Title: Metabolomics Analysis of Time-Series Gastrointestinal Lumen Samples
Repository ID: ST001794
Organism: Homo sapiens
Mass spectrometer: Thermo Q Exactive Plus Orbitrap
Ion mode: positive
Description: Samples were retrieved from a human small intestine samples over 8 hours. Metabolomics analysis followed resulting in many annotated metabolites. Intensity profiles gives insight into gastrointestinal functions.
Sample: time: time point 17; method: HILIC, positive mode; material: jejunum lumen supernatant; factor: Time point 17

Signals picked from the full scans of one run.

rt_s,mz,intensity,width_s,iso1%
562,294.1126,1.2e6,3,10
562,479.1811,1.1e6,6,17
562,476.1623,6.3e5,6,-
563,246.1820,2.5e6,3,12
563,274.1881,1.1e6,4,12
563,338.1832,7.9e5,4,14
563,448.2049,4.2e5,3,-
563,313.1125,3.0e5,3,-
563,91.0584,2.9e5,10,-
563,118.0654,2.2e6,5,-
563,89.1075,8.7e5,1,4
563,214.0305,5.8e5,9,-
563,455.2260,4.3e5,4,24
563,470.1872,2.1e5,3,-
564,235.0932,2.1e6,3,8
564,435.7331,1.3e6,3,44
564,388.2563,8.9e5,3,14
564,431.2249,4.0e5,3,-
564,870.4589,3.0e5,3,41
564,577.2099,2.6e5,3,-
564,505.2265,2.4e5,2,-
564,257.0752,4.9e5,2,-
565,439.1433,1.3e6,3,18
565,122.0967,8.2e5,18,-
565,606.2749,7.6e5,2,25
565,617.6519,4.3e5,6,118
565,334.1254,2.8e5,3,-
565,628.2562,2.4e5,2,-
565,204.0986,2.2e5,3,-
565,303.2036,2.2e5,3,-
565,262.1042,1.4e6,3,13
565,549.7891,5.8e5,3,68
565,284.0862,5.1e5,2,-
565,163.0718,2.3e5,2,-
565,310.1769,9.7e5,5,15
565,116.1073,8.7e5,5,-
565,117.1389,3.4e5,37,-
565,310.1141,3.4e5,14,-
565,500.2842,2.9e5,3,-
565,378.1516,2.4e5,2,-
565,636.3066,2.0e5,3,-
566,327.1284,4.5e5,4,-
566,470.7288,4.2e5,3,53
567,256.0911,9.1e5,3,5
567,297.1178,8.1e5,3,-
567,305.1464,6.4e5,3,14
567,598.2081,3.2e5,3,27
567,312.1674,2.5e5,3,-
567,438.2358,2.2e5,3,-
567,390.2250,2.2e5,2,39
567,217.0824,1.1e6,5,12
567,90.0916,1.1e6,10,-
567,171.1132,8.9e5,4,19
567,263.0882,6.0e5,4,-
567,88.1123,6.0e5,6,-
567,257.1251,4.6e5,3,10
567,576.2260,3.5e5,3,-
567,280.0971,3.4e5,3,-
567,732.3424,2.8e5,3,54
567,84.0446,2.6e5,8,-
568,88.0759,2.5e6,19,-
568,118.0865,2.4e6,8,-
568,387.1618,4.3e5,3,-
568,397.2383,3.3e5,3,44
569,258.1096,8.3e5,5,11
569,118.0654,2.4e6,8,11
569,156.0772,1.9e6,3,-
569,298.1018,1.0e6,2,-
569,561.3008,4.2e5,3,-
569,510.7604,3.9e5,3,49
569,377.1676,2.3e5,2,-
570,766.3701,4.1e5,3,71
570,235.0932,1.7e6,3,9
570,646.3249,7.1e5,3,-
570,476.1999,4.9e5,3,25
570,498.1812,3.5e5,3,-
570,773.3806,2.9e5,3,52
570,257.0753,2.7e5,3,-
571,90.0916,1.1e6,3,7
571,590.3007,2.0e5,4,75
571,256.0912,4.3e5,3,-
572,72.0810,2.3e6,10,-
572,646.6628,1.8e6,5,112
572,568.1864,8.4e5,4,25
572,115.1029,7.8e5,2,-
572,193.0824,6.9e5,3,-
572,83.0606,7.9e5,49,-
572,190.0827,4.9e5,2,-
572,375.2249,4.3e5,4,12
572,212.0652,2.2e5,2,-
573,261.1201,2.5e6,3,11
573,343.2098,1.5e6,4,15
573,283.1020,9.8e5,3,-
573,60.0447,6.3e5,5,-
573,518.7642,3.5e5,5,59
573,389.1677,6.7e5,3,22
573,170.0928,4.0e5,3,-
573,242.0751,2.8e5,2,-
574,110.0716,2.4e6,3,6
574,220.0935,7.1e5,2,-
574,411.1499,3.8e5,2,-
574,244.1664,2.1e6,2,13
574,160.1023,1.4e6,4,-
574,115.1030,1.3e6,3,-
574,178.0592,3.5e5,5,-
574,406.1942,2.6e5,2,-
574,157.0747,2.4e5,4,-
574,114.0967,2.1e5,4,-
575,77.0387,1.6e6,13,-
575,500.2545,8.1e5,3,61
575,214.0340,6.5e5,8,-
575,404.2515,6.0e5,2,-
575,336.1412,4.2e5,3,-
575,214.1444,4.2e5,2,-
575,442.2669,3.9e5,6,-
575,600.3368,3.8e5,2,-
575,273.1761,2.6e5,3,-
575,263.0882,1.1e6,3,10
575,257.1250,2.7e5,6,-
575,118.0865,2.4e6,6,-
575,88.1123,6.7e5,23,-
575,98.9844,4.2e5,2,-
575,183.1607,3.9e5,5,-
575,307.6805,2.1e5,2,-
576,349.2316,2.5e6,3,9
576,176.1164,2.3e6,5,-
576,118.0654,2.2e6,5,-
576,356.2755,1.3e6,3,10
576,173.0215,8.6e5,2,-
576,197.1016,6.8e5,5,-
576,116.0709,5.5e5,6,-
576,158.0928,5.0e5,5,13
576,358.1859,4.0e5,4,-
576,292.1988,3.5e5,2,-
576,180.1506,2.6e5,4,-
576,262.1042,1.3e6,3,10
576,130.0978,6.4e5,5,-
576,70.0653,4.2e5,3,-
576,371.2134,3.2e5,3,-
576,244.0934,2.2e5,2,-
576,378.2573,2.1e5,2,-
577,557.2706,2.9e5,2,78
577,214.1092,2.6e5,17,-
578,88.0759,2.5e6,5,-
578,360.1509,1.1e6,3,17
578,388.1822,5.2e5,2,-
578,102.1280,2.2e6,9,-
578,342.1404,2.0e6,2,16
578,329.1940,8.8e5,3,14
578,387.1983,7.5e5,2,-
578,101.0793,5.0e5,221,-
578,339.6649,4.8e5,3,-
578,294.1619,3.9e5,3,-
578,175.0749,3.4e5,3,-
579,118.0865,2.6e6,1,-
579,118.0654,2.4e6,4,-
579,244.1663,1.9e6,5,-
579,315.2035,1.7e6,4,20
579,364.1223,1.6e6,2,11
579,345.2141,3.6e5,3,-
579,143.1547,3.5e5,112,-
579,390.1628,3.4e5,3,-
579,426.2471,2.3e5,3,-
579,183.0908,2.2e5,4,-
579,110.0716,1.6e6,4,-
579,488.2462,6.9e5,2,-
579,96.0810,3.4e5,245,-
579,532.2738,2.6e5,5,-
579,447.1073,2.2e5,3,-
580,213.0988,7.8e5,6,-
580,178.0592,3.6e5,9,-
580,72.0810,2.4e6,2,-
580,92.1312,1.5e6,3,-
580,154.1571,6.3e5,3,-
580,293.2193,6.1e5,3,-
580,177.1454,3.6e5,4,-
580,91.1249,3.5e5,3,-
580,191.0772,2.9e5,4,-
580,349.1387,2.6e5,3,-
580,175.1632,2.2e5,4,-
581,131.0900,2.4e6,3,4
581,169.0952,2.2e6,3,-
581,184.0739,1.8e6,15,4
581,129.1026,1.8e6,3,5
581,137.1528,2.6e5,3,-
581,102.0916,2.2e5,2,-
581,497.2817,2.1e5,3,-
581,301.2694,2.1e5,2,-
581,101.1076,2.1e5,2,-
581,365.1064,1.9e6,9,15
581,139.1233,1.5e6,3,-
581,489.2304,8.8e5,4,22
581,301.1880,7.8e5,3,-
581,100.1123,5.7e5,23,-
581,214.1439,4.2e5,6,-
582,90.0916,1.4e6,5,-
582,60.0447,7.2e5,25,-
582,214.0341,6.5e5,11,-
582,425.1390,3.6e5,2,-
582,227.1145,2.3e6,4,11
582,803.4168,3.7e5,3,40
582,408.2101,2.7e5,2,-
583,381.1891,1.7e6,8,19
583,262.1043,7.0e5,3,6
583,322.1253,2.7e5,2,-
583,284.0861,2.6e5,3,-
583,277.1152,2.1e5,2,-
583,72.0779,6.0e5,3,-
583,754.6983,4.8e5,3,128
583,376.1473,4.7e5,3,-
583,367.1735,2.9e5,6,-
583,398.1291,2.6e5,2,-
583,134.1037,2.3e5,2,-
583,122.0967,7.1e5,6,-
583,628.3320,4.3e5,3,40
583,342.1404,4.2e5,5,-
583,133.0975,4.0e5,3,-
583,285.1202,3.8e5,4,-
583,260.0539,3.0e5,2,-
583,403.1711,2.7e5,3,-
583,157.0921,2.5e5,2,-
583,401.2153,2.5e5,3,-
584,139.1233,1.5e6,10,-
584,214.1503,4.4e5,6,-
584,195.1232,2.1e5,42,-
584,651.9946,5.9e5,7,83
584,589.2482,5.4e5,4,29
584,363.1518,2.3e5,2,-
585,74.0851,2.1e5,9,-
585,257.1250,5.1e5,5,18
586,652.6627,4.0e5,7,-
587,372.2252,1.7e6,4,16
587,247.6585,8.5e5,4,-
587,219.1344,3.9e5,3,-
588,111.0920,2.2e6,14,-
588,284.1362,1.5e6,4,15
588,218.1505,1.4e6,6,9
588,243.1095,1.1e6,2,-
588,349.1363,7.0e5,3,-
588,83.0606,5.7e5,44,-
588,494.3100,4.3e5,3,20
588,118.0654,2.2e6,9,-
588,376.1473,1.9e6,2,14
588,550.2358,1.7e6,3,21
588,205.1189,1.5e6,2,6
588,292.1035,1.5e6,2,12
588,274.0929,1.2e6,2,13
588,75.1002,1.2e6,3,-
588,358.2094,1.1e6,2,15
588,454.1567,9.5e5,2,16
588,505.1776,7.3e5,3,25
588,85.0286,7.1e5,3,-
588,97.0287,6.4e5,3,-
588,398.1295,5.0e5,2,-
588,651.2835,4.4e5,3,25
588,325.1138,4.3e5,3,-
588,634.2209,2.9e5,3,-
588,656.2028,2.9e5,3,30
588,145.0500,2.7e5,3,-
588,651.2475,2.5e5,2,-
589,102.1280,2.0e6,9,-
589,430.2304,5.3e5,2,25
589,471.1836,4.2e5,4,22
589,343.1245,3.5e5,4,-
589,163.0606,2.6e5,3,-
589,127.0393,2.2e5,4,-
589,77.0387,1.6e6,4,8
589,75.1000,1.3e6,36,-
589,577.3058,6.2e5,7,-
589,140.9961,2.8e5,3,-
590,305.1724,3.2e5,3,38
591,88.0760,2.4e6,3,-
591,576.3030,2.3e6,9,68
591,184.9861,1.4e6,6,6
591,143.9594,5.6e5,6,-
591,139.9883,4.4e5,5,-
591,116.9722,2.7e5,6,-
591,161.9700,2.1e5,5,-
591,232.1413,4.6e5,6,-
591,145.9548,2.8e5,6,-
591,543.1337,2.2e5,6,-
592,77.0388,1.7e6,2,-
592,214.0300,4.7e5,3,-
593,88.0759,2.4e6,8,-
593,365.1064,1.4e6,13,14
593,156.0772,1.4e6,2,-
594,118.0867,2.1e6,3,-
594,139.1234,1.3e6,4,-
594,304.1625,1.1e6,4,9
594,135.1019,6.0e5,96,-
594,472.1673,3.9e5,4,-
594,523.2629,2.2e5,3,71
595,90.0916,2.0e6,9,-
595,156.0772,2.0e6,8,-
595,204.1348,8.2e5,4,11
595,270.1205,6.6e5,3,-
595,357.0568,5.1e5,2,-
595,243.1095,4.1e5,4,-
595,205.1187,2.8e5,3,-
595,380.1327,2.6e5,2,-
595,279.1559,2.5e5,4,-
595,436.1685,2.4e5,2,-
595,461.2733,2.2e5,3,37
596,275.1722,1.2e6,3,12
596,262.1518,1.1e6,4,11
596,656.2028,5.7e5,2,25
596,289.1627,1.2e6,3,12
596,303.1786,5.2e5,6,-
596,100.1123,5.0e5,12,-
596,634.2209,3.9e5,3,-
597,522.2043,1.2e6,4,20
597,214.0302,4.8e5,4,-
598,234.1455,1.6e6,4,11
599,111.0920,2.0e6,35,-
599,738.3560,9.4e5,4,76
599,290.1468,2.4e5,4,-
600,261.1565,1.2e6,5,14
600,262.1406,2.3e6,4,11
601,88.0759,2.6e6,8,-
601,245.0571,7.3e5,4,-
601,88.1123,5.9e5,8,-
601,263.0141,3.4e5,3,-
601,362.2032,2.7e5,3,-
602,241.0318,1.3e6,4,-
602,309.1665,1.2e6,3,13
602,214.0677,2.4e5,4,-
603,377.1676,2.2e5,4,-
603,75.1000,1.2e6,4,-
603,194.1181,7.1e5,245,-
603,184.0739,6.2e5,3,-
603,189.0908,2.7e5,2,-
604,388.1824,2.1e6,3,17
604,310.1141,3.4e5,3,-
604,400.1613,2.7e5,2,-
604,355.1721,3.6e5,3,-
604,142.9390,2.3e5,3,-
605,118.0654,1.9e6,7,-
606,214.0364,4.0e5,3,-
607,115.1233,7.1e5,51,-
607,88.0759,2.6e6,2,-
607,116.1073,7.6e5,14,-
607,152.0362,6.9e5,5,-
607,169.0463,6.8e5,4,-
607,242.0005,3.2e5,5,-
607,146.0303,3.0e5,4,-
608,77.0387,1.7e6,4,-
608,60.0447,7.4e5,9,-
608,111.0098,6.3e5,4,-
608,265.0163,4.0e5,4,-
608,82.5373,3.0e5,4,-
609,727.2902,2.7e5,2,59
609,88.1123,6.2e5,11,-
610,118.0654,2.0e6,5,-
610,214.1502,5.8e5,14,-
610,427.2299,2.8e5,4,-
611,363.1473,2.1e5,3,-
612,214.0301,5.3e5,7,-
612,471.2197,3.1e5,4,-
613,110.0090,1.4e6,7,-
613,102.1280,2.0e6,21,-
613,77.0386,1.8e6,3,-
613,214.1162,2.3e5,3,-
615,214.1464,7.2e5,10,-
615,88.1123,6.2e5,3,-
616,118.0654,2.0e6,5,-
616,117.1389,2.3e5,80,-
616,122.0967,7.7e5,16,-
616,88.1123,7.0e5,2,-
617,118.0865,2.5e6,5,-
617,102.1281,1.9e6,3,-
617,100.1123,4.8e5,6,-
618,214.0360,4.3e5,6,-
618,493.2029,3.9e5,3,24
618,471.2197,1.6e6,3,23
618,365.1064,6.1e5,14,15
619,77.0387,1.9e6,5,8
619,214.0711,2.9e5,42,-
619,60.0447,7.2e5,11,-
619,95.0494,6.6e5,75,-
619,88.1123,6.4e5,4,-
620,77.0386,1.8e6,2,-
621,214.1500,6.2e5,3,-
621,100.1123,5.1e5,20,13
621,118.0865,2.6e6,3,-
623,118.0654,2.2e6,7,-
623,75.1000,1.1e6,6,-
623,88.1123,5.7e5,2,-
623,139.1234,1.2e6,9,-
624,214.0327,6.9e5,26,-
624,88.0759,2.6e6,5,-
624,125.9866,8.0e5,9,-
625,95.0494,7.0e5,6,-
626,88.0760,2.1e6,3,-
627,60.0448,7.6e5,3,-
628,214.1498,6.1e5,6,-
628,273.9554,2.4e5,12,-
628,118.0654,2.2e6,20,-
629,139.1234,1.3e6,12,-
629,214.1436,3.4e5,1,-
629,142.0042,2.3e5,20,-
